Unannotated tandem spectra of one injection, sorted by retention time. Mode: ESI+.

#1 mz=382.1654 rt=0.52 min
Mass	Rel. Int.
301.1058	5
283.0963	19
220.0493	50
203.0422	8
202.0387	100
185.0308	7
184.0280	100
174.0451	8
156.0333	10
138.0223	6
84.9594	5

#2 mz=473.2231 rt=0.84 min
Mass	Rel. Int.
322.1372	9
294.1425	15
224.0762	13
223.0710	100
196.0798	11
195.0766	70
116.0699	19

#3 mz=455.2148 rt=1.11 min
Mass	Rel. Int.
322.1314	6
294.1453	10
224.0743	8
223.0710	100
196.0810	5
195.0761	77
166.0500	5
116.0700	21

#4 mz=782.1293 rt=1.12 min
Mass	Rel. Int.
622.0289	19
161.1077	16
145.0838	13
144.0807	100

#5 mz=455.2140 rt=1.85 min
Mass	Rel. Int.
322.1392	10
294.1449	10
224.0756	16
223.0721	100
196.0801	8
195.0762	76
116.0704	18

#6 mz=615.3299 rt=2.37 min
Mass	Rel. Int.
615.3276	16
570.2922	15
474.2395	18
473.2367	68
455.2225	32
332.2011	12
331.1972	54
313.1841	15
298.1752	18
286.1466	21
234.1437	36
230.1497	34
230.1152	18
213.0876	12
203.1028	16
169.1317	12
157.0962	28
147.1142	12
129.1015	100
101.0699	18
84.0807	26
84.0429	12

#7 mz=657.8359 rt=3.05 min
Mass	Rel. Int.
602.3289	12
557.2567	10
458.1909	12
428.2145	10
416.2626	11
344.1480	12
329.1474	8
328.1983	8
315.1303	11
313.1835	7
268.1659	17
245.0749	14
244.0920	11
232.1410	10
215.1199	16
214.1189	100
197.0923	28
189.0838	6
186.1228	34
175.1191	13
169.0964	21
72.0809	14

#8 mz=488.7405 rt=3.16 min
Mass	Rel. Int.
453.2101	17
425.2138	17
390.1766	25
366.1770	7
322.1885	10
316.1503	12
298.1397	6
251.1510	14
234.1223	7
209.1036	27
201.1214	5
181.1081	18
178.1340	14
166.0606	6
159.0753	25
157.1336	11
136.0827	7
132.0837	5
131.0803	76
111.0726	11
110.0703	100
86.0955	40

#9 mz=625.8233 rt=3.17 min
Mass	Rel. Int.
624.0339	19
623.0320	100
622.0283	52
558.0182	4
541.0089	7
540.0072	9
477.9878	5
173.1278	5

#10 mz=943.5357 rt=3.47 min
Mass	Rel. Int.
943.5391	100
723.4150	5
623.0891	5
560.3150	8
526.3346	6
415.1922	6
391.2240	6
390.2144	22
343.1926	5
273.1363	5
230.1131	7
218.1178	5
217.1043	6
212.1044	6
189.0829	14
187.1093	9
173.0924	26
157.0963	7
147.0779	6
143.0787	7
129.1000	7
86.0950	5

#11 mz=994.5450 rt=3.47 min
Mass	Rel. Int.
994.5466	27
770.3812	20
769.3806	42
768.3766	100
672.3196	4
671.3237	9
574.2671	4
421.2865	4
415.1950	6
230.1145	5
189.0869	13
173.0922	23
115.0862	7

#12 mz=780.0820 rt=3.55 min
Mass	Rel. Int.
581.3829	7
430.2281	10
429.2468	9
415.1995	7
412.2176	7
325.1809	9
230.1145	16
216.1412	15
216.0985	6
215.1387	100
212.1025	8
209.0939	8
201.1243	8
189.0861	15
181.0970	6
173.1310	6
173.0926	12
169.0963	12
141.1034	8
136.0749	7
86.0944	6
70.0647	14

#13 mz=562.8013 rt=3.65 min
Mass	Rel. Int.
503.1601	11
424.1797	5
241.0953	7
218.0916	4
217.0944	4
216.1414	21
215.1384	100
214.1193	10
199.0724	7
189.0866	4
186.1251	5
183.1495	9
172.0727	10
155.0458	5
147.1125	5
127.0494	5
121.0831	9
120.0806	10
86.0954	7
70.0630	10

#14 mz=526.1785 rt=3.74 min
Mass	Rel. Int.
521.1613	7
505.1621	12
504.1639	17
503.1606	100
486.1512	15
485.1526	47
467.1413	5
443.1227	6
423.2051	10
407.1562	6
405.1959	11
404.1597	5
388.1986	5
387.1814	14
214.9521	7
196.9389	6
157.1313	6
157.0975	6
129.1028	5
120.0794	6
116.0694	6
70.0648	5

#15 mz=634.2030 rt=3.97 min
Mass	Rel. Int.
632.2946	4
556.2527	8
555.2483	26
554.2474	76
538.2392	7
537.2379	32
536.2349	100
521.2634	4
520.2701	23
519.2378	4
518.2203	16
462.2708	4
395.2559	8
169.1372	7

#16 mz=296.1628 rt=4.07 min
Mass	Rel. Int.
286.1646	8
285.1599	46
284.1485	8
283.1454	11
279.1491	6
271.1473	11
270.1344	8
269.1311	11
239.1570	6
225.1382	18
224.1351	10
212.1290	16
211.1224	51
180.1049	19
166.0866	7
164.0713	32
136.0738	29
126.0884	18
125.0825	45
124.0746	100
110.0598	30
96.0779	13

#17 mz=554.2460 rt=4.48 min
Mass	Rel. Int.
554.2448	100
536.2299	6
359.2232	5
229.1548	6
126.0216	5

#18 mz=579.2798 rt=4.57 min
Mass	Rel. Int.
577.3326	4
575.2697	4
574.2789	10
558.2582	10
557.2640	29
556.2616	100
540.2493	8
539.2501	18
538.2526	50
522.2402	7
521.2463	15
520.2401	28
502.2254	8
481.2403	4
245.0504	4
165.0922	6

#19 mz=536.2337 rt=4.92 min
Mass	Rel. Int.
536.2339	100
534.3331	5
533.3461	21
463.2396	6
446.2250	5

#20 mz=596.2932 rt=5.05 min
Mass	Rel. Int.
596.2930	100
594.2778	17
579.2913	4
578.2745	6
576.2630	2
560.2715	3
555.2586	3
262.0436	1

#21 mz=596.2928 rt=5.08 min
Mass	Rel. Int.
596.2916	100
594.2756	24
580.2734	1
579.2855	3
578.2819	11
576.2625	1
560.2642	2

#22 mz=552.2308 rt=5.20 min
Mass	Rel. Int.
547.2242	20
531.2170	9
530.2120	23
529.2141	78
513.2051	9
512.2078	25
511.2043	100
495.1956	8
494.1977	19
493.1938	94
449.2593	5
432.2477	10
431.2465	40
417.1241	5
415.2453	11
414.2392	25
413.2360	96
411.2261	4
396.2291	20
395.2272	64
357.2787	7
149.1294	5

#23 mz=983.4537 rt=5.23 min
Mass	Rel. Int.
889.4855	6
887.4918	21
886.4916	50
885.4833	88
788.5236	5
787.5178	12
615.1765	4
547.2258	8
530.2212	9
529.2147	44
517.2184	18
512.2156	5
511.2083	14
493.1876	9
472.3477	5
398.2728	39
397.2724	100
358.2891	9
357.2781	16

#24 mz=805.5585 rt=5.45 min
Mass	Rel. Int.
416.2869	8
415.2833	38
414.2738	29
413.2667	100
411.2497	5

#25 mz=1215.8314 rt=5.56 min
Mass	Rel. Int.
1215.8336	13
842.5532	13
841.5510	25
825.5443	15
824.5443	54
823.5403	100
806.5341	4
805.5304	9
431.2484	7

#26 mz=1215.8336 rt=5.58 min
Mass	Rel. Int.
825.5479	14
824.5435	51
823.5400	100
805.5316	5

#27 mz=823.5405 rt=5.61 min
Mass	Rel. Int.
823.5399	100
821.5228	72
820.5016	3
806.5379	7
805.5191	11
787.5109	4
627.3781	4
625.3686	5
624.3603	3
467.2656	11
465.2531	17
450.2601	5
449.2558	16
447.2458	7
435.2541	8
432.2565	6
431.2494	15
430.2475	9
429.2424	27
413.2715	3
413.2325	8
355.2590	3

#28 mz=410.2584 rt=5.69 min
Mass	Rel. Int.
408.2420	45
372.2585	71
355.2633	86
354.2494	89
326.2568	59
310.2577	53
309.2584	100
261.1904	50
235.1660	52
231.1739	41
229.1600	45
215.1800	66
207.0322	43
157.1002	47
147.1151	71
145.1010	75
135.1182	41
133.1010	51

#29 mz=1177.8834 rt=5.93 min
Mass	Rel. Int.
786.5959	10
785.5927	18
376.2933	5
375.2898	20
358.2827	26
357.2794	100
339.2688	6

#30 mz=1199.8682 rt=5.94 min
Mass	Rel. Int.
808.5779	10
807.5742	20
433.2928	13
417.2889	4
416.2859	26
415.2827	100

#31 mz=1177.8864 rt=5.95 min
Mass	Rel. Int.
786.5966	12
785.5932	23
767.5825	5
376.2935	8
375.2900	29
359.2863	5
358.2829	41
357.2800	100
339.2690	10

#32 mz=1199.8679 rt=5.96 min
Mass	Rel. Int.
808.5781	10
807.5748	18
433.2929	14
417.2893	4
416.2861	26
415.2828	100

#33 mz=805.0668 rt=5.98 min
Mass	Rel. Int.
608.9203	5
608.4194	6
433.2930	14
416.2859	19
415.2824	100
414.2708	7
413.2670	28
358.2831	8
357.2793	33

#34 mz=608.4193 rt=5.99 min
Mass	Rel. Int.
467.2686	14
450.2615	10
449.2586	33
447.2424	14
432.2521	8
431.2480	35
429.2317	12
413.2375	7
411.2662	4
358.2820	29
357.2794	100
339.2667	6
247.1698	4
161.1330	4

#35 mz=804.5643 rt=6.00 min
Mass	Rel. Int.
433.2929	10
416.2861	13
415.2822	76
414.2703	25
413.2667	100
358.2822	7
357.2793	27

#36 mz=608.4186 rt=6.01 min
Mass	Rel. Int.
467.2688	11
465.2566	8
450.2618	6
449.2573	24
448.2440	8
447.2435	38
432.2508	8
431.2464	19
430.2377	9
429.2320	38
411.2646	7
410.7619	7
410.2570	9
402.7618	4
402.2584	10
401.2501	7
358.2819	30
357.2793	100
355.2648	7
339.2705	4
275.2001	5
243.2104	5

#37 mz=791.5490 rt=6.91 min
Mass	Rel. Int.
791.5471	59
612.4037	4
576.3853	5
452.2791	32
451.2736	100
434.2629	15
433.2601	67
416.2500	11
415.2525	54
397.2479	7

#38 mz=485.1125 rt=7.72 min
Mass	Rel. Int.
485.1135	100
301.0554	13
283.0486	9
282.0471	5
227.0374	13
225.0433	10
223.0625	6
209.0311	7
173.0958	5

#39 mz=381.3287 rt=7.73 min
Mass	Rel. Int.
381.3296	100
365.3057	5
363.3185	11
145.0435	12
129.0484	31
127.0299	11
111.0370	10

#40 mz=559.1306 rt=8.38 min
Mass	Rel. Int.
559.1305	100
373.0960	3
358.0619	4
357.0677	13
356.0693	6
355.0704	5
311.2927	2
301.0615	6
300.0632	3
299.0615	4
287.0066	2
285.0141	3
283.0504	3
282.0539	2
281.0517	3
227.0360	4
226.0419	2
225.0622	3
225.0407	4
224.0636	5
223.0631	7

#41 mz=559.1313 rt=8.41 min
Mass	Rel. Int.
559.1303	100
358.0689	2
357.0658	12
356.0699	3
355.0715	2
301.0619	7
300.0611	2
299.0635	5
287.0048	6
285.0196	2
283.0514	3
268.9982	3
267.9961	2
266.9933	2
227.0405	3
226.0480	2
225.0480	6
224.0648	3
223.0610	5
209.0361	2
208.0350	2
207.0340	2

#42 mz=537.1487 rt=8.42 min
Mass	Rel. Int.
371.1024	16
357.0675	20
356.0719	34
355.0680	100
301.0618	8
300.0593	16
299.0618	54
286.0094	14
285.0093	69
282.0505	12
281.0500	26
268.9953	9
268.0002	11
266.9993	37
227.0423	7
226.0443	9
225.0415	42
224.0637	13
223.0634	44
207.0331	10
149.0437	10
73.0453	14

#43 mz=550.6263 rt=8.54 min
Mass	Rel. Int.
550.6274	100
547.4878	12
381.2982	5
356.0694	3
355.0685	6
299.0601	8
285.0037	4
281.0480	5
225.0444	7
223.0618	10

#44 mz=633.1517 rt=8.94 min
Mass	Rel. Int.
633.1496	100
373.1000	4
359.0363	2
358.0663	5
357.0668	13
356.0747	10
355.0726	6
341.0280	2
301.0594	7
300.0644	4
299.0599	4
287.0013	5
285.0078	4
283.0501	3
281.0530	2
227.0419	3
225.0470	5
224.0622	4
223.0663	3
208.0344	2

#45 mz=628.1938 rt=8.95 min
Mass	Rel. Int.
429.0883	13
373.0895	9
372.1062	8
371.1010	26
360.0328	7
359.0287	30
357.0682	18
356.0697	34
355.0692	100
341.0198	9
301.0598	6
300.0611	8
299.0637	46
297.0842	5
286.0096	8
285.0092	36
281.0524	22
266.9981	13
225.0431	24
224.0654	11
223.0631	48
167.0530	8

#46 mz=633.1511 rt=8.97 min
Mass	Rel. Int.
633.1496	100
373.1004	2
361.0243	3
359.0605	3
358.0680	5
357.0677	16
356.0716	10
355.0694	10
301.0605	7
300.0626	3
299.0637	6
287.0065	6
286.0086	3
285.0107	4
268.9958	3
267.0010	4
227.0436	2
225.0448	5
224.0654	3
223.0635	9
149.0432	2
73.0462	3

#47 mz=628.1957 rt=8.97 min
Mass	Rel. Int.
429.0864	10
373.0918	6
372.1002	11
371.1008	19
359.0280	20
357.0674	21
356.0708	32
355.0701	100
341.0207	9
301.0611	6
300.0624	9
299.0622	46
297.0811	8
287.0104	8
286.0121	10
285.0108	37
281.0506	14
266.9987	16
225.0439	24
224.0637	12
223.0628	51
73.0462	10

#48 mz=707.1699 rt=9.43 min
Mass	Rel. Int.
707.1672	100
431.0851	3
373.0999	4
372.1006	2
371.1023	2
361.0296	4
360.0272	3
359.0294	3
357.0698	8
356.0689	4
355.0686	6
343.0101	3
301.0578	4
299.0622	4
287.0103	2
285.0092	2
283.0497	4
281.0539	2
225.0576	3
224.0639	2
223.0641	6
162.9031	2

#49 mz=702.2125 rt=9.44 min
Mass	Rel. Int.
430.0892	14
429.0874	19
373.0931	8
371.1019	26
360.0319	18
359.0293	33
357.0714	24
356.0711	28
355.0703	100
341.0187	26
300.0616	13
299.0615	36
297.0827	9
286.0101	7
285.0084	21
282.0539	9
281.0532	20
266.9987	7
225.0427	14
224.0636	7
223.0632	37
73.0462	8

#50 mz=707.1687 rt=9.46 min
Mass	Rel. Int.
707.1675	100
431.0858	3
361.0275	4
360.0294	2
359.0289	3
358.0673	3
357.0684	11
356.0674	5
355.0694	6
343.0142	2
342.0186	2
301.0622	3
300.0611	2
299.0603	4
287.0105	2
286.0115	2
285.0076	2
281.0504	2
267.9996	2
225.0426	2
224.0649	3
223.0614	7

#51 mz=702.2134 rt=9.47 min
Mass	Rel. Int.
445.1222	8
430.0880	13
429.0849	19
372.1030	9
371.1017	24
361.0269	9
360.0290	10
359.0293	43
357.0686	19
356.0692	33
355.0703	100
341.0183	18
300.0655	9
299.0626	42
297.0806	12
286.0104	9
285.0086	25
281.0510	14
267.0002	9
225.0455	12
223.0622	42
149.0448	8

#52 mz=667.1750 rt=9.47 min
Mass	Rel. Int.
430.0885	21
429.0881	41
400.9806	13
361.0283	20
360.0291	38
359.0298	100
356.0682	15
355.0707	36
342.0127	11
341.0196	60
311.2912	54
299.0659	18
285.0100	27
284.8133	12
281.0477	11
239.0954	32
225.0427	27
221.0838	27
167.0556	12
149.0438	26
147.0632	11
73.0466	19

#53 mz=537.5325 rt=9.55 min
Mass	Rel. Int.
426.7982	6
408.7923	6
381.8027	5
356.0689	6
355.0726	11
311.3000	5
299.3082	17
299.0609	15
286.0032	5
285.0060	7
283.2900	15
282.2794	100
281.2953	17
256.2648	11
223.0673	9

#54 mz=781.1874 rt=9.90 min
Mass	Rel. Int.
781.1879	100
431.0841	3
430.0900	4
429.0852	4
373.1004	3
371.1019	5
361.0305	6
359.0298	5
358.0669	4
357.0696	19
356.0717	12
355.0682	15
343.0114	3
301.0641	5
300.0622	6
299.0635	9
287.0049	4
285.0099	7
283.0471	3
282.0542	3
281.0483	3
223.0640	7

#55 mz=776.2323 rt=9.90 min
Mass	Rel. Int.
445.1181	12
430.0876	8
429.0899	23
373.0984	8
372.1024	11
371.1009	32
360.0298	9
359.0284	43
357.0683	23
356.0702	39
355.0699	100
341.0207	18
300.0645	11
299.0626	40
297.0829	13
285.0106	28
281.0526	19
266.9977	10
225.0420	10
223.0626	35
167.0558	11
149.0439	9

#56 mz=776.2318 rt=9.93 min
Mass	Rel. Int.
445.1198	11
430.0889	8
429.0891	23
373.0980	7
372.0996	15
371.1024	39
361.0278	7
360.0299	9
359.0278	32
357.0682	21
356.0694	32
355.0698	100
341.0181	14
300.0641	14
299.0618	40
297.0829	12
285.0093	20
281.0513	18
267.0000	7
224.0613	7
223.0639	33
149.0458	10

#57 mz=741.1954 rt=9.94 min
Mass	Rel. Int.
429.0898	11
416.0318	9
415.0340	30
360.0302	16
359.0282	44
355.0723	18
344.9761	11
342.0208	10
341.0182	30
326.9644	9
301.0612	12
300.0609	28
299.0616	100
285.0074	12
282.0515	12
281.0529	54
239.0956	22
225.0424	14
221.0850	13
167.0541	18
149.0440	31
147.0654	20

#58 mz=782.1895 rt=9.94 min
Mass	Rel. Int.
782.1889	100
432.0933	4
431.0859	4
373.1029	4
372.0995	5
371.0992	4
359.0732	3
358.0714	4
357.0672	16
356.0701	9
355.0707	8
342.0208	3
301.0590	7
300.0532	3
299.0635	6
287.0086	3
286.0138	5
285.0088	3
281.0572	3
225.0416	3
224.0633	6
73.0448	3

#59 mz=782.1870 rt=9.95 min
Mass	Rel. Int.
782.1908	100
431.0936	4
430.0890	4
373.0999	7
372.1022	5
361.0172	7
360.0235	5
357.0709	16
356.0714	18
355.0794	9
299.0655	5
287.0088	6
283.0525	5
224.0659	5

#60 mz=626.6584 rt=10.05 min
Mass	Rel. Int.
625.0350	12
624.0322	85
623.0320	100
559.0125	5
542.0056	8
541.0109	20
457.9881	4
456.9875	5
415.9790	6
355.0722	4
190.9012	8

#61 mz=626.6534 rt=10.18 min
Mass	Rel. Int.
625.0364	4
624.0369	56
623.0318	100
559.0269	4
542.0057	7
541.0074	20
540.0085	5
477.9973	6
355.0719	7
351.9596	4
190.9016	8

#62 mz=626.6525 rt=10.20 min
Mass	Rel. Int.
625.0361	10
624.0366	70
623.0304	100
622.0276	6
560.0162	4
559.0186	12
541.0054	13
540.0039	8
478.9922	10
477.9871	5
476.9995	5
394.9733	8
393.9696	6
355.0660	5
331.9536	5
291.9363	4

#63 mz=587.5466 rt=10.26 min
Mass	Rel. Int.
587.5494	100
558.0103	18

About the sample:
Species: Acinonyx jubatus
Acquired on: maXis
Study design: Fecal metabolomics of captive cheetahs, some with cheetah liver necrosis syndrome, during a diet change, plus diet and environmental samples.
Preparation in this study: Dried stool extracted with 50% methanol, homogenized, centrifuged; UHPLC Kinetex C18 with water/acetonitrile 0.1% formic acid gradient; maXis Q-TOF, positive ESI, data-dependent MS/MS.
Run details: health: healthy; material: feces
Project: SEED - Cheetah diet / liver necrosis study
